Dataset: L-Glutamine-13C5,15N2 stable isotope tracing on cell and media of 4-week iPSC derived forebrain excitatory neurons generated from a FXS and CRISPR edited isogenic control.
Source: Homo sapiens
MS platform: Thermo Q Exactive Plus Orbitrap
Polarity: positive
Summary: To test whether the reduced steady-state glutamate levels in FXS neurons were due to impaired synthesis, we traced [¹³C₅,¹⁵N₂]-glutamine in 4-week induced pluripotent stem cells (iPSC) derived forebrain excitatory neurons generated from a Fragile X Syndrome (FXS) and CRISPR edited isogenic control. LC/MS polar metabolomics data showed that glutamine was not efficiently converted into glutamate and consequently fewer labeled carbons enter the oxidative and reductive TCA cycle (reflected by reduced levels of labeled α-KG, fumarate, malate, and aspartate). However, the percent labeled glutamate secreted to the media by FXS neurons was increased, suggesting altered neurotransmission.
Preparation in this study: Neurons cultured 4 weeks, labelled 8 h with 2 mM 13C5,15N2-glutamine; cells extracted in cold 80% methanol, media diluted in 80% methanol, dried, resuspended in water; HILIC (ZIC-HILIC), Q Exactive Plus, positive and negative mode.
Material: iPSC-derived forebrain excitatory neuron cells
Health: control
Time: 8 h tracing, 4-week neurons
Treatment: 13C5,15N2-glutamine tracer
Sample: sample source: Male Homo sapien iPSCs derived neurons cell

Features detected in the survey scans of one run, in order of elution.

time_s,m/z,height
864,215.158,4.4e4
864,234.149,3.5e4
864,313.176,3.5e4
864,170.081,3.5e4
864,222.921,3.4e4
866,135.081,5.2e4
866,200.165,3.8e4
866,226.180,3.4e4
866,220.920,3.4e4
866,228.171,3.3e4
867,74.100,6.8e4
867,145.934,5.7e4
867,83.050,4.5e4
867,111.075,3.7e4
867,188.092,3.6e4
869,160.901,4.9e4
869,75.058,4.5e4
869,185.184,4.4e4
869,212.165,4.4e4
869,180.138,4.1e4
869,187.144,4.1e4
870,400.244,4.8e4
870,121.076,4.7e4
870,232.170,3.9e4
870,326.280,3.7e4
872,74.095,9.6e4
872,260.912,4.8e4
872,183.102,4.2e4
872,106.053,4.0e4
872,99.100,3.2e4
873,220.925,5.2e4
873,251.174,5.0e4
873,155.093,4.3e4
875,84.064,4.9e4
875,159.100,4.6e4
875,211.097,4.5e4
875,240.143,4.3e4
875,273.960,4.2e4
875,136.112,4.1e4
875,313.176,4.0e4
875,133.101,3.6e4
875,230.175,3.4e4
876,300.646,6.7e4
876,266.079,6.0e4
876,256.984,4.3e4
876,209.190,4.0e4
876,180.113,3.5e4
877,145.170,4.9e4
879,253.165,8.2e4
879,88.074,4.9e4
879,127.123,4.8e4
879,98.080,4.1e4
879,213.149,4.0e4
879,173.092,3.9e4
879,227.201,3.9e4
880,118.087,7.8e5
880,160.965,5.2e4
880,133.086,5.1e4
880,197.092,4.2e4
880,164.921,3.8e4
880,337.172,3.2e4
880,175.090,2.7e4
882,452.881,7.5e4
882,133.080,6.2e4
882,127.062,4.1e4
883,284.927,5.8e4
883,274.057,4.4e4
883,290.269,4.3e4
883,199.015,3.8e4
883,116.082,3.5e4
883,142.061,3.5e4
885,139.018,7.4e5
885,212.033,4.8e4
885,286.310,4.4e4
885,141.077,3.8e4
886,141.091,5.3e4
886,123.117,4.8e4
886,115.076,4.3e4
888,196.126,4.9e4
888,120.102,4.6e4
888,180.139,4.3e4
888,139.076,3.6e4
889,326.280,5.3e4
889,127.123,4.7e4
889,389.345,4.7e4
889,103.132,4.4e4
889,165.077,4.0e4
889,582.273,3.6e4
890,191.180,4.7e4
890,260.072,4.4e4
890,200.165,3.9e4
892,246.134,6.2e4
892,170.093,5.4e4
892,135.117,4.9e4
892,191.093,4.0e4
892,112.062,3.7e4
892,195.113,3.4e4
893,183.113,5.8e4
893,266.080,4.8e4
893,209.165,4.4e4
893,162.113,4.4e4
893,149.096,4.3e4
893,112.040,4.1e4
893,110.097,3.4e4
893,147.069,3.2e4
895,197.009,1.0e5
895,340.268,5.5e4
895,251.147,4.3e4
895,313.176,4.0e4
896,383.217,4.4e4
896,194.154,3.9e4
898,400.244,5.1e4
898,195.088,4.6e4
898,124.004,4.4e4
898,133.101,4.4e4
898,75.058,4.2e4
898,126.075,4.1e4
898,202.144,3.3e4
898,285.200,3.2e4
898,192.102,3.1e4
899,139.098,5.6e4
899,187.144,4.6e4
899,252.158,4.4e4
899,173.092,4.4e4
901,181.109,5.4e4
901,273.142,4.8e4
901,274.057,3.9e4
902,174.149,5.0e4
902,136.112,4.3e4
902,135.081,4.1e4
902,199.170,3.7e4
902,158.986,3.0e4
903,188.092,4.5e4
903,211.097,4.5e4
903,185.117,4.1e4
905,96.056,6.3e4
905,241.180,5.2e4
905,157.989,5.0e4
906,141.051,1.4e5
906,297.960,1.1e5
906,198.001,5.4e4
906,218.896,4.6e4
906,121.973,4.5e4
908,221.017,7.5e4
908,96.958,5.4e4
908,124.053,2.9e4
909,139.018,8.0e5
909,375.937,8.3e4
909,126.103,5.7e4
909,75.058,5.5e4
909,193.109,4.5e4
909,199.015,4.1e4
909,214.144,3.8e4
909,164.921,3.6e4
911,177.113,5.0e4
911,122.060,4.9e4
911,87.100,4.5e4
911,191.093,4.2e4
911,155.093,4.1e4
911,209.138,3.6e4
912,107.086,4.9e4
912,183.102,4.5e4
912,142.061,3.9e4
914,178.098,5.5e4
914,227.201,3.5e4
915,140.021,4.4e4
915,140.959,4.2e4
915,114.105,4.1e4
915,388.181,3.5e4
917,314.269,6.2e4
917,85.040,5.0e4
917,191.180,4.7e4
917,180.138,3.8e4
917,261.946,3.3e4
917,129.139,3.1e4
918,383.217,4.7e4
918,260.912,4.4e4
918,105.070,4.2e4
918,135.117,3.7e4
918,98.080,3.3e4
919,202.918,7.9e4
919,87.045,5.2e4
919,215.158,4.7e4
919,297.242,4.6e4
919,212.106,3.5e4
919,150.078,3.1e4
921,118.087,7.7e5
921,145.934,5.2e4
921,115.076,3.6e4
922,181.122,4.3e4
922,200.165,4.2e4
924,221.074,5.9e4
924,286.310,4.3e4
924,398.265,3.8e4
925,238.180,4.5e4
925,241.216,3.7e4
925,185.129,3.6e4
927,274.994,6.4e4
927,230.175,5.4e4
927,254.175,5.2e4
927,219.983,5.0e4
927,284.206,4.5e4
927,218.896,4.3e4
927,429.279,4.0e4
927,107.086,3.4e4
927,184.108,3.3e4
928,193.109,5.2e4
928,137.065,5.1e4
928,313.176,4.7e4
928,192.138,4.5e4
928,150.066,4.3e4
928,140.021,4.1e4
928,133.076,3.7e4
928,209.190,3.6e4
930,374.903,1.5e5
930,211.097,4.9e4
930,187.144,4.6e4
930,365.207,4.1e4
931,197.092,3.4e4
931,159.169,3.2e4
932,197.017,9.3e4
932,200.238,3.6e4
932,179.118,3.4e4
934,117.091,4.7e4
934,179.990,3.8e4
935,278.248,5.5e4
935,157.989,4.4e4
937,165.077,4.1e4
937,163.087,3.7e4
937,285.200,3.4e4
938,351.937,7.7e4
938,438.841,6.1e4
938,279.102,5.3e4
938,235.181,5.1e4
938,133.101,4.8e4
938,256.984,4.3e4
938,172.146,4.0e4
938,240.143,3.8e4
938,191.180,3.7e4
938,146.926,3.5e4
938,189.123,3.5e4
940,215.158,6.1e4
940,183.102,4.8e4
940,174.149,4.5e4
940,200.201,4.2e4
940,260.912,4.0e4
940,212.128,3.8e4
940,255.195,2.9e4
943,132.150,4.9e4
943,266.080,3.9e4
943,212.106,3.7e4
943,120.102,3.6e4
943,198.149,3.6e4
944,112.062,4.4e4
944,98.080,3.2e4
946,75.100,6.5e5
946,199.015,4.0e4
947,114.105,4.2e4
947,87.100,3.9e4
948,475.957,4.0e4
950,120.973,2.6e5
950,194.154,4.5e4
950,284.207,3.7e4
950,359.922,3.6e4
951,196.133,4.0e4
951,204.123,3.5e4
953,141.091,4.9e4
954,126.078,5.1e4
954,179.118,4.1e4
954,199.170,3.8e4
954,198.128,3.7e4
956,162.929,8.4e4
956,218.955,4.6e4
956,367.182,3.9e4
956,227.164,3.7e4
956,176.122,3.6e4
956,286.310,3.5e4
957,120.102,4.5e4
957,101.035,3.8e4
957,184.108,3.3e4
959,127.123,5.4e4
959,208.170,5.1e4
959,238.180,4.9e4
959,212.085,4.9e4
959,121.101,4.4e4
959,193.122,4.4e4
959,75.064,3.6e4
960,116.082,5.5e4
960,150.066,3.6e4
961,242.914,5.3e4
961,214.144,5.2e4
961,266.080,4.3e4
961,107.086,4.3e4
963,136.950,1.1e5
963,200.201,3.8e4
964,74.100,6.3e4
964,135.081,4.4e4
964,98.080,4.2e4
964,90.111,4.0e4
966,219.983,6.2e4
966,378.874,5.9e4
966,212.033,5.1e4
966,383.217,4.7e4
967,188.092,4.4e4
967,79.042,3.6e4
970,193.109,4.3e4
972,74.101,5.2e4
972,260.912,4.5e4
972,273.960,4.2e4
972,199.133,4.0e4
973,160.965,7.0e4
973,291.640,5.7e4
973,121.101,5.4e4
973,438.841,4.4e4
973,300.897,4.1e4
973,213.094,3.6e4
974,296.926,1.3e5
974,120.102,4.4e4
974,173.117,4.1e4
974,241.216,3.9e4
976,170.081,4.0e4
976,134.073,4.0e4
977,147.068,4.3e4
979,144.928,5.6e5
979,240.143,4.1e4
979,228.171,3.7e4
980,266.929,5.1e4
980,209.138,4.1e4
982,200.165,5.0e4
983,200.237,3.6e4
